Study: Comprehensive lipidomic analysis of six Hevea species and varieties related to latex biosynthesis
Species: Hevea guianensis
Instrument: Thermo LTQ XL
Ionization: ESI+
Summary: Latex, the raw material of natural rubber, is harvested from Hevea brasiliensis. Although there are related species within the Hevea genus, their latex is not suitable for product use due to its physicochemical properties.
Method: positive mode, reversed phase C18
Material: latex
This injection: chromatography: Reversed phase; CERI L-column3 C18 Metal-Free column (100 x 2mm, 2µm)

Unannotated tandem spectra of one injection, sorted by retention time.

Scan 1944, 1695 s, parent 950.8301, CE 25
|m/z|I(rel)|
|-----|-----|
|291.229|999|
|918.129|391|
|321.917|382|
|672.145|357|
|550.946|347|
|459.272|344|
|741.456|336|
|660.797|330|
|375.740|329|
|757.998|328|
|910.036|327|
|278.772|327|
|626.644|326|
|343.160|294|
|133.919|286|
|487.314|285|
|138.158|274|

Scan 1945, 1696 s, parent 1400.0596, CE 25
|m/z|I(rel)|
|-----|-----|
|165.090|999|
|423.324|990|
|217.122|907|
|205.122|399|
|977.738|261|
|231.136|194|
|1129.901|147|
|305.247|121|
|662.255|98|
|933.869|98|
|1106.627|95|
|257.156|95|
|356.284|88|
|109.100|87|
|189.091|87|
|1261.915|84|
|291.231|80|
|203.107|77|
|1078.973|74|
|1121.917|74|
|964.544|69|
|314.354|68|
|131.095|68|
|830.323|67|
|174.106|63|
|175.784|63|

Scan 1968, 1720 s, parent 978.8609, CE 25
|m/z|I(rel)|
|-----|-----|
|291.231|999|
|305.246|745|
|213.053|625|
|149.132|572|
|123.116|517|
|399.287|502|
|109.100|496|
|135.116|493|
|163.147|377|
|191.105|348|
|976.294|346|
|500.110|307|
|687.022|305|
|157.134|304|
|115.137|280|
|527.146|279|
|435.086|276|
|460.045|275|
|207.174|269|
|700.296|265|
|673.530|260|
|877.041|260|
|100.921|259|
|221.803|257|
|359.260|256|
|145.967|256|
|520.147|254|

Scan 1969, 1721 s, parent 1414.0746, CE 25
|m/z|I(rel)|
|-----|-----|
|217.121|999|
|423.325|853|
|165.090|797|
|991.744|456|
|1129.891|443|
|205.121|393|
|331.990|264|
|989.703|248|
|377.206|244|
|810.650|237|
|304.168|235|
|493.193|223|
|367.072|221|
|266.962|215|
|104.971|210|
|766.301|199|

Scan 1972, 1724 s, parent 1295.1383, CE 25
|m/z|I(rel)|
|-----|-----|
|1129.910|999|
|1106.664|801|
|686.610|673|
|726.144|623|
|582.437|611|
|386.796|601|
|136.878|597|
|109.101|585|
|393.326|580|
|375.914|578|
|487.779|567|
|215.215|560|
|835.517|557|
|166.864|555|
|414.381|554|
|632.812|538|
|163.141|527|
|873.091|504|
|1019.726|488|
|442.311|482|

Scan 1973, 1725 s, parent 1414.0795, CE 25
|m/z|I(rel)|
|-----|-----|
|165.090|999|
|217.121|654|
|1129.912|510|
|423.330|482|
|749.116|381|
|316.321|367|
|1391.312|364|
|123.933|348|
|576.919|338|
|1107.945|330|
|497.206|323|
|101.056|319|
|318.176|318|
|134.144|300|
|732.069|295|
|691.515|290|
|548.435|289|
|732.141|279|

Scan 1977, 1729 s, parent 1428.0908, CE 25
|m/z|I(rel)|
|-----|-----|
|165.090|999|
|217.121|929|
|423.325|737|
|305.246|335|
|1129.922|311|
|1005.775|304|
|205.122|253|
|1003.755|220|
|1006.750|206|
|349.911|189|
|306.252|173|
|109.100|171|
|689.717|169|
|467.572|164|
|186.865|148|
|252.937|147|
|161.999|146|
|188.003|141|
|489.220|137|

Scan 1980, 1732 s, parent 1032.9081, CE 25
|m/z|I(rel)|
|-----|-----|
|499.305|999|
|539.693|940|
|343.721|918|
|649.565|866|
|330.894|862|
|457.699|831|
|253.854|806|
|289.018|802|
|425.709|766|

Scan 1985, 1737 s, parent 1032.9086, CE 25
|m/z|I(rel)|
|-----|-----|
|549.075|999|
|730.336|952|
|695.669|937|
|149.026|931|
|376.391|911|
|482.362|905|
|150.889|904|
|482.313|878|

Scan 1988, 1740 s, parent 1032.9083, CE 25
|m/z|I(rel)|
|-----|-----|
|223.841|999|
|952.247|958|
|1028.763|873|
|496.886|812|
|866.418|789|
|191.035|782|
|248.983|760|

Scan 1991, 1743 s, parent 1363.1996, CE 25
|m/z|I(rel)|
|-----|-----|
|1129.907|999|
|161.195|535|
|637.043|483|
|563.697|482|
|137.901|481|
|1139.142|465|
|536.594|439|
|1273.370|435|
|711.436|431|
|434.172|425|

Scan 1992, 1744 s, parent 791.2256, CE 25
|m/z|I(rel)|
|-----|-----|
|791.225|999|
|121.028|903|
|213.054|724|
|789.206|344|
|409.104|122|
|697.180|114|
|524.585|67|
|221.988|65|
|360.688|64|
|301.670|62|
|264.247|60|
|129.083|59|
|349.650|59|
|414.225|55|
|124.960|51|
|202.855|50|

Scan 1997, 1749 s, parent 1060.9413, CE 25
|m/z|I(rel)|
|-----|-----|
|342.700|999|
|169.798|943|
|880.080|941|
|424.912|939|
|793.043|930|
|192.036|915|
|536.738|860|
|476.272|853|
|560.209|842|

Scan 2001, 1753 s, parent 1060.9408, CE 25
|m/z|I(rel)|
|-----|-----|
|107.023|999|
|557.726|976|
|330.049|833|
|272.213|811|
|845.568|805|
|857.053|788|
|157.101|776|
|521.965|776|
|548.619|770|
|105.991|762|
|187.887|745|
|435.157|724|
|129.002|721|
|138.092|688|

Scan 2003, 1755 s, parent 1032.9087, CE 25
|m/z|I(rel)|
|-----|-----|
|149.131|999|
|137.132|660|
|135.116|631|
|455.345|630|
|503.348|492|
|123.116|438|
|163.132|417|
|445.957|415|
|169.848|411|
|507.018|401|
|1021.603|376|
|413.971|366|
|363.898|361|
|222.235|356|
|182.900|354|
|540.602|349|
|129.144|347|
|539.821|327|
|142.837|322|

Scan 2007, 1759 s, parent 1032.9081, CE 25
|m/z|I(rel)|
|-----|-----|
|840.126|999|
|178.795|992|
|1021.750|983|
|294.876|959|
|108.120|938|
|904.319|924|
|236.116|918|
|335.348|908|
|192.231|905|

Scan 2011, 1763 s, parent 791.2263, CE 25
|m/z|I(rel)|
|-----|-----|
|791.223|999|
|121.028|810|
|213.054|623|
|789.207|334|
|697.183|186|
|409.106|72|
|271.740|69|
|176.009|62|
|138.897|54|
|106.092|54|
|200.026|53|
|282.875|44|

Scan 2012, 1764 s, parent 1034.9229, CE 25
|m/z|I(rel)|
|-----|-----|
|109.100|999|
|149.131|935|
|153.090|898|
|123.115|811|
|121.100|738|
|135.115|664|
|177.163|657|
|163.148|585|
|191.105|530|
|197.912|501|
|107.085|498|
|965.414|454|
|839.745|454|
|280.837|451|
|404.049|439|
|128.856|429|
|425.319|425|
|191.182|416|
|766.019|415|
|355.797|411|
|553.119|407|

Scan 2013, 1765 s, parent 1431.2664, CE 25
|m/z|I(rel)|
|-----|-----|
|1129.914|999|
|109.100|938|
|1386.233|775|
|543.558|725|
|1004.650|705|
|1197.046|665|
|403.348|663|
|450.256|662|
|281.134|652|
|939.549|620|
|107.852|616|
|541.673|612|
|189.167|597|
|170.948|593|
|278.028|548|

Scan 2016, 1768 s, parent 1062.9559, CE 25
|m/z|I(rel)|
|-----|-----|
|750.150|999|
|975.186|977|
|402.248|968|
|510.251|943|
|336.272|913|
|540.283|897|
|131.876|845|
|271.765|820|
|120.078|808|
|378.449|793|
|309.800|773|

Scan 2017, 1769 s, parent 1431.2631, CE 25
|m/z|I(rel)|
|-----|-----|
|1129.892|999|
|1261.766|806|
|1269.793|767|
|690.094|687|
|104.096|683|
|290.923|662|
|124.914|649|
|121.101|648|
|106.966|631|
|843.342|625|
|111.030|607|
|270.740|588|

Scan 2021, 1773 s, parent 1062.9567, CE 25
|m/z|I(rel)|
|-----|-----|
|865.999|999|
|964.326|982|
|973.764|965|
|590.369|944|
|155.919|941|
|186.859|931|
|347.838|899|
|564.543|889|
|909.471|864|
|855.551|857|
|109.899|774|

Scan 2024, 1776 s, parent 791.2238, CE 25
|m/z|I(rel)|
|-----|-----|
|791.224|999|
|121.028|940|
|213.054|653|
|789.207|338|
|697.187|203|
|214.057|104|
|610.058|74|
|409.116|73|
|501.513|66|
|156.101|65|
|177.145|59|
|572.378|58|
|399.087|56|
|157.073|55|
|393.167|54|

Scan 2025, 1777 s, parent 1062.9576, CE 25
|m/z|I(rel)|
|-----|-----|
|549.133|999|
|915.607|956|
|501.436|928|
|813.110|919|
|387.177|910|
|784.411|903|
|869.293|869|
|370.332|855|
|312.183|849|
|419.352|812|
|269.990|811|
|511.022|786|
|486.444|766|
|136.062|731|
|675.356|726|

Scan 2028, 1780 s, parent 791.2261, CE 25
|m/z|I(rel)|
|-----|-----|
|791.226|999|
|121.028|832|
|213.054|648|
|789.201|290|
|697.181|192|
|409.103|73|
|633.719|66|
|432.278|60|
|699.936|60|
|297.080|59|
|766.137|58|
|397.917|54|
|530.700|54|

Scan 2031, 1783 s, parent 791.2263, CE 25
|m/z|I(rel)|
|-----|-----|
|791.223|999|
|121.028|897|
|213.054|501|
|789.206|334|
|697.183|179|
|214.058|77|
|355.097|63|
|375.334|62|
|203.942|55|
|236.812|55|
|264.975|54|
|153.819|54|
|683.438|50|
|212.162|47|
|106.024|45|
|127.017|44|

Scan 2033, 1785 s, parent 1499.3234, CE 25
|m/z|I(rel)|
|-----|-----|
|1129.884|999|
|292.732|772|
|1334.623|715|
|868.202|691|
|607.196|677|
|978.786|665|
|287.886|647|
|222.152|645|
|360.352|639|
|1069.497|630|
|342.183|619|
|191.130|617|
|376.322|598|
|144.046|576|
|205.245|567|

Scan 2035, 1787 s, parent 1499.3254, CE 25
|m/z|I(rel)|
|-----|-----|
|1129.894|999|
|1426.170|613|
|706.468|525|
|1269.736|520|
|578.957|501|
|787.328|471|
|775.888|464|
|1085.977|453|
|466.882|446|
|111.009|428|
|323.727|410|

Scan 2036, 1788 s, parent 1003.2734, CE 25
|m/z|I(rel)|
|-----|-----|
|985.260|999|
|409.106|472|
|121.028|268|
|952.613|66|
|469.162|65|
|719.966|60|
|245.742|59|
|534.625|59|
|270.169|58|
|356.019|56|
|335.880|54|
|254.256|54|
|361.058|54|
|627.625|53|
|669.701|52|
|669.759|48|

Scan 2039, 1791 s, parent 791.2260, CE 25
|m/z|I(rel)|
|-----|-----|
|791.224|999|
|121.028|782|
|213.054|700|
|789.208|371|
|697.182|121|
|773.231|75|
|450.495|69|
|339.390|63|
|178.954|61|
|434.113|57|
|647.025|53|
|157.920|53|
|103.972|48|
|300.022|48|
|300.011|48|

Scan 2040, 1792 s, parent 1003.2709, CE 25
|m/z|I(rel)|
|-----|-----|
|985.261|999|
|409.105|388|
|121.028|370|
|469.166|179|
|534.720|72|
|500.898|60|
|381.425|60|
|425.395|50|

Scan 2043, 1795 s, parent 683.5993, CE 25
|m/z|I(rel)|
|-----|-----|
|143.016|999|
|413.309|436|
|203.073|334|
|161.026|168|
|115.021|139|
|683.603|54|
|259.733|40|
|535.109|39|
|139.876|38|
|342.183|38|
|547.325|37|
|571.812|37|
|223.225|35|
|469.881|35|
|172.037|33|
|196.834|33|
|285.715|33|

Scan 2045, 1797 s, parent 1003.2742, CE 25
|m/z|I(rel)|
|-----|-----|
|985.260|999|
|409.105|399|
|121.028|295|
|469.164|106|
|544.060|62|
|498.432|60|
|536.608|54|
|533.045|52|
|346.274|52|
|119.968|47|
|254.147|47|
|272.031|47|
|405.389|45|
|809.742|44|
|944.668|41|
|147.940|40|
|317.750|40|

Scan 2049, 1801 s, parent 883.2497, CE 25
|m/z|I(rel)|
|-----|-----|
|883.247|999|
|121.028|781|
|213.054|715|
|697.184|314|
|789.185|125|
|589.203|101|
|466.149|96|
|405.897|93|
|191.908|90|
|115.914|90|
|607.922|88|
|300.018|84|
|856.684|83|
|519.040|79|
|725.000|78|
|277.895|77|
|558.073|76|
|133.126|71|

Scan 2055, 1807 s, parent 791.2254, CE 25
|m/z|I(rel)|
|-----|-----|
|791.224|999|
|121.028|747|
|213.054|493|
|789.210|290|
|697.178|114|
|317.026|55|
|306.362|48|
|144.920|46|
|171.796|45|

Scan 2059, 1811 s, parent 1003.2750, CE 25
|m/z|I(rel)|
|-----|-----|
|985.258|999|
|409.105|465|
|121.028|329|
|750.117|74|
|469.161|68|
|368.793|65|
|138.826|63|
|523.362|62|
|333.179|60|
|461.182|57|
|212.138|54|
|640.384|49|
|397.980|45|

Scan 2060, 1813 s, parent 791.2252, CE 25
|m/z|I(rel)|
|-----|-----|
|791.224|999|
|121.028|916|
|213.053|565|
|789.210|345|
|697.177|177|
|254.225|62|
|284.150|53|
|468.483|52|
|411.815|44|

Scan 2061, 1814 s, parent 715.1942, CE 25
|m/z|I(rel)|
|-----|-----|
|697.183|999|
|121.028|973|
|713.223|120|
|475.145|70|
|244.252|68|
|101.068|65|
|135.174|63|
|359.187|63|
|111.866|58|
|259.105|58|

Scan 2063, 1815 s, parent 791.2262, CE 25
|m/z|I(rel)|
|-----|-----|
|791.224|999|
|121.028|844|
|213.054|664|
|789.208|300|
|697.180|141|
|214.055|75|
|263.250|54|
|737.839|53|
|286.151|53|
|439.819|49|

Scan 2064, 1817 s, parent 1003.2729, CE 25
|m/z|I(rel)|
|-----|-----|
|985.258|999|
|409.106|472|
|121.028|382|
|469.168|127|
|986.281|99|
|994.431|68|
|243.928|65|
|614.518|64|
|777.877|63|
|267.771|62|
|138.840|62|
|487.334|62|
|190.196|61|
|150.807|61|
|320.191|59|
|313.353|57|
|131.043|57|
|475.813|55|
|263.904|54|
